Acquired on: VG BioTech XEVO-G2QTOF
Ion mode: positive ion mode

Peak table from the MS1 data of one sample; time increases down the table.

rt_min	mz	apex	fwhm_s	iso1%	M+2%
5.53	548.227	1.6e2	2	-	-
5.53	154.990	1.6e2	6	-	-
5.53	147.930	1.5e2	1	-	-
5.53	130.966	2.8e2	3	-	-
5.53	169.976	2.2e2	2	-	-
5.53	153.125	1.5e2	8	-	-
5.53	740.358	2.5e2	1	-	-
5.53	409.162	2.4e2	1	-	-
5.53	525.267	1.7e2	1	-	-
5.53	111.522	1.6e2	1	-	-
5.54	435.249	2.7e2	1	-	-
5.54	110.018	1.9e2	2	-	-
5.54	273.191	1.7e2	1	-	-
5.54	149.930	1.3e2	5	-	-
5.54	265.183	1.4e2	1	-	-
5.54	183.139	1.3e2	4	-	-
5.54	169.981	2.4e2	2	-	-
5.54	155.109	2.0e2	4	-	-
5.54	738.336	1.8e2	1	-	-
5.54	592.270	1.7e2	2	-	-
5.54	209.151	1.6e2	4	-	-
5.54	184.982	1.6e2	4	-	-
5.54	225.149	1.4e2	5	-	-
5.55	525.275	3.3e2	5	35	-
5.55	778.334	2.2e2	4	-	-
5.55	548.209	1.6e2	1	-	-
5.55	171.146	1.6e2	5	-	-
5.55	169.974	2.9e2	8	-	-
5.55	171.103	1.8e2	1	-	-
5.55	90.508	1.2e2	2	-	-
5.56	163.038	1.8e2	1	-	-
5.56	188.958	1.7e2	5	-	-
5.59	449.245	4.0e2	5	-	-
5.59	299.166	2.7e2	4	-	-
5.59	317.179	1.9e2	5	-	-
5.59	107.086	1.5e2	5	-	-
5.61	504.250	3.2e2	5	-	-
5.61	487.269	1.9e2	5	-	-
5.61	109.065	1.2e2	6	-	-
5.61	450.232	1.2e2	6	-	-
5.62	1204.463	3.8e2	5	-	-
5.62	397.139	3.1e2	6	-	-
5.64	139.115	1.7e2	3	-	-
5.64	618.254	1.5e2	2	-	-
5.64	171.990	1.5e2	9	-	-
5.64	141.093	1.2e2	3	-	-
5.65	596.240	3.2e2	5	-	-
5.65	423.281	2.9e2	2	-	-
5.65	441.298	2.9e2	3	-	-
5.65	596.263	2.3e2	3	-	-
5.65	209.158	1.5e2	8	-	-
5.65	535.251	1.3e2	4	-	-
5.66	594.236	2.6e2	3	-	-
5.66	574.279	1.7e2	3	-	-
5.67	595.306	3.4e2	3	-	-
5.67	183.138	1.7e2	2	-	-
5.68	459.162	3.9e2	4	-	-
5.68	483.308	2.6e2	3	-	-
5.68	406.200	2.6e2	4	-	-
5.68	123.084	2.5e2	3	-	-
5.68	128.952	1.8e2	3	-	-
5.68	405.276	1.7e2	5	-	-
5.68	406.218	1.5e2	2	-	-
5.68	407.289	1.3e2	3	-	-
5.69	173.155	1.5e2	2	-	-
5.69	438.237	1.4e2	3	-	-
5.69	541.212	3.7e2	2	-	-
5.69	547.310	1.5e2	4	-	-
5.69	127.040	1.4e2	5	-	-
5.70	546.314	3.1e2	3	-	-
5.70	596.248	2.1e2	1	-	-
5.70	525.264	2.1e2	2	-	-
5.70	111.523	1.5e2	5	-	-
5.70	281.153	1.4e2	2	-	-
5.70	113.014	1.3e2	5	-	-
5.70	541.223	3.0e2	5	-	-
5.70	703.327	2.8e2	4	-	-
5.70	183.136	1.4e2	4	-	-
5.70	147.932	1.3e2	6	-	-
5.70	535.212	1.2e2	3	-	-
5.71	299.166	3.7e2	3	-	-
5.71	541.234	3.4e2	4	-	-
5.71	169.980	2.6e2	6	-	-
5.71	542.223	2.0e2	4	-	-
5.71	111.519	1.3e2	3	-	-
5.71	705.335	1.3e2	3	-	-
5.71	486.246	3.2e2	4	-	-
5.71	157.125	1.2e2	6	-	-
5.74	139.114	3.0e2	3	-	-
5.74	784.408	2.5e2	4	-	-
5.74	707.361	2.0e2	4	-	-
5.74	546.296	1.9e2	3	-	-
5.74	471.262	1.4e2	3	-	-
5.74	704.332	1.4e2	5	-	-
5.74	170.089	3.8e2	3	-	-
5.74	568.230	3.0e2	4	-	-
5.74	365.145	1.6e2	4	-	-
5.74	780.373	1.3e2	4	-	-
5.75	451.253	1.9e2	3	-	-
5.75	531.209	1.9e2	6	-	-
5.75	199.991	1.4e2	1	-	-
5.76	170.087	2.5e2	2	-	-
5.76	509.379	1.5e2	4	-	-
5.76	590.293	1.4e2	2	-	-
5.76	583.227	1.4e2	1	-	-
5.76	442.307	2.3e2	2	-	-
5.76	491.360	2.1e2	1	-	-
5.76	576.293	2.0e2	5	-	-
5.76	548.314	1.7e2	2	-	-
5.76	365.150	1.5e2	4	-	-
5.77	139.111	2.2e2	1	-	-
5.77	111.520	1.7e2	1	-	-
5.77	186.954	1.5e2	2	-	-
5.77	433.243	1.3e2	3	-	-
5.78	576.313	2.6e2	3	-	-
5.78	568.241	1.7e2	3	-	-
5.78	485.262	1.4e2	1	-	-
5.78	130.965	2.9e2	8	-	-
5.78	139.985	1.9e2	2	-	-
5.79	130.968	1.6e2	3	-	-
5.79	602.253	1.4e2	2	-	-
5.79	90.507	2.2e2	1	-	-
5.79	537.248	1.8e2	1	-	-
5.79	439.281	1.5e2	1	-	-
5.79	154.989	1.3e2	3	-	-
5.79	171.145	1.2e2	3	-	-
5.80	169.976	3.0e2	8	-	-
5.80	184.984	2.5e2	2	-	-
5.80	131.534	1.3e2	2	-	-
5.80	153.125	2.1e2	4	-	-
5.80	548.324	2.0e2	2	-	-
5.81	147.931	1.9e2	2	-	-
5.81	102.032	1.4e2	2	-	-
5.81	141.958	1.3e2	2	-	-
5.81	186.958	1.8e2	4	-	-
5.81	224.161	1.4e2	3	-	-
5.82	128.950	2.7e2	5	-	-
5.82	533.220	2.1e2	2	-	-
5.82	186.954	1.4e2	2	-	-
5.82	139.987	1.9e2	6	-	-
5.82	112.518	1.6e2	9	-	-
5.83	171.101	2.5e2	6	-	-
5.83	190.955	1.4e2	9	-	-
5.83	201.113	1.2e2	4	-	-
5.83	550.335	2.4e2	3	-	-
5.84	319.186	2.6e2	6	-	-
5.85	724.356	1.7e2	7	-	-
5.86	151.070	3.2e2	6	-	-
5.86	537.124	1.6e2	9	-	-
5.86	1189.454	1.3e2	6	-	-
5.91	265.162	2.2e2	6	-	-
5.91	452.262	2.1e2	8	-	-
5.91	151.076	1.9e2	8	-	-
5.93	283.168	3.5e2	7	-	-
5.93	602.247	3.1e2	8	-	-
5.93	607.215	1.5e2	8	-	-
5.93	641.149	1.2e2	8	-	-
5.95	126.101	2.1e2	8	-	-
5.95	293.210	1.7e2	9	-	-
5.95	107.086	1.3e2	10	-	-
5.95	623.164	1.3e2	7	-	-
5.96	625.189	1.4e2	7	-	-
5.96	171.098	2.8e2	11	-	-
5.96	275.199	2.1e2	5	-	-
5.96	107.083	1.4e2	9	-	-
5.97	149.929	1.2e2	4	-	-
5.98	90.504	2.4e2	2	-	-
5.98	195.992	1.2e2	3	-	-
5.99	600.303	4.1e2	5	-	-
5.99	624.200	2.0e2	2	-	-
5.99	451.253	1.4e2	2	-	-
6.00	139.986	1.8e2	5	-	-
6.03	520.295	3.5e2	5	-	-
6.03	541.214	3.4e2	4	-	-
6.03	130.966	2.5e2	4	-	-
6.03	521.299	2.1e2	2	-	-
6.03	151.113	1.8e2	3	-	-
6.03	139.111	1.6e2	7	-	-
6.03	169.124	1.3e2	5	-	-
6.03	102.034	1.2e2	6	-	-
6.04	486.243	3.2e2	3	-	-
6.04	548.312	3.2e2	4	-	-
6.04	163.036	2.1e2	3	-	-
6.04	90.507	2.0e2	4	-	-
6.04	130.972	1.3e2	4	-	-
6.04	190.958	1.3e2	5	-	-
6.04	299.161	3.1e2	4	-	-
6.04	170.091	2.0e2	3	-	-
6.04	467.236	1.9e2	1	-	-
6.04	449.232	1.9e2	3	-	-
6.04	154.988	1.6e2	2	-	-
6.04	133.101	1.5e2	3	-	-
6.05	193.121	3.6e2	1	-	-
6.05	542.224	2.2e2	3	-	-
6.05	541.236	2.2e2	4	-	-
6.05	509.197	1.7e2	2	-	-
6.05	147.119	1.2e2	3	-	-
6.06	568.230	2.1e2	3	-	-
6.06	111.521	2.0e2	3	-	-
6.06	193.125	2.0e2	2	-	-
